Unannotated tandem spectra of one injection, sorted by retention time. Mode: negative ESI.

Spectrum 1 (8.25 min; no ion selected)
mass/charge RA
=======================
550.3992    47
551.2906    18
564.4700    100
565.4860    23
566.3346    8
569.2500    8
646.8031    7
647.5679    28

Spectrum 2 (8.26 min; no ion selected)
mass/charge RA
=======================
550.5925    83
551.3932    30
564.3704    100
565.3682    35
566.5000    14
578.7507    36
590.2510    13
592.5978    7
646.7897    19
651.6675    31
655.5000    19

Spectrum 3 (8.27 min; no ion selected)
mass/charge RA
=======================
539.5833    4
550.5912    44
551.5387    10
564.4808    100
565.5833    6
577.1675    16
612.1667    7
634.7500    16

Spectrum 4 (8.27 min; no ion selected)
mass/charge RA
=======================
550.3029    50
551.4811    31
562.5041    12
564.5012    100
565.7268    16
591.0833    6
592.7500    6
607.7506    5
620.5002    32
625.7501    15
643.3333    6
647.6044    7
649.7521    10
657.6685    23

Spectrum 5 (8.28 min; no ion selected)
mass/charge RA
=======================
550.4377    43
552.5000    11
564.4761    100
565.5875    39
593.4167    6
597.2539    14
620.0841    17
645.8291    16
675.5833    8

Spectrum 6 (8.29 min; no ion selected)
mass/charge RA
=======================
550.3842    51
551.5438    23
564.4196    100
565.6204    11

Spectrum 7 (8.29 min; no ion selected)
mass/charge RA
=======================
550.3694    79
551.5182    7
564.3939    100
565.4623    27
578.1667    4

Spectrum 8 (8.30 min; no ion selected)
mass/charge RA
=======================
550.3768    100
551.5991    6
564.4180    99
565.5692    16
647.3359    8

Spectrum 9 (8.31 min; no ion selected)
mass/charge RA
=======================
550.4117    57
559.3333    10
564.4546    100
565.4628    37
570.2500    5
646.8343    6
666.6667    4

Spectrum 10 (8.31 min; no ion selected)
mass/charge RA
=======================
550.4446    100
564.4570    91
565.5001    13
566.6667    17
579.5000    7
646.6674    27
647.7520    49
686.5847    6
696.2523    16

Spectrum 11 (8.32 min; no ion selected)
mass/charge RA
=======================
550.4250    33
551.4263    16
554.4167    8
562.5844    5
564.3853    100
565.3881    8
646.3970    18
679.7500    23

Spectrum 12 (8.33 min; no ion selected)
mass/charge RA
=======================
550.4340    91
551.4778    10
564.5800    100
565.4167    13
566.5008    7
646.6140    5

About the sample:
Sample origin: Mus musculus
Mass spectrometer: TSQ Altis
Material: cerebrum (brain)
Treatment: PLX5622 diet (microglial depletion)
This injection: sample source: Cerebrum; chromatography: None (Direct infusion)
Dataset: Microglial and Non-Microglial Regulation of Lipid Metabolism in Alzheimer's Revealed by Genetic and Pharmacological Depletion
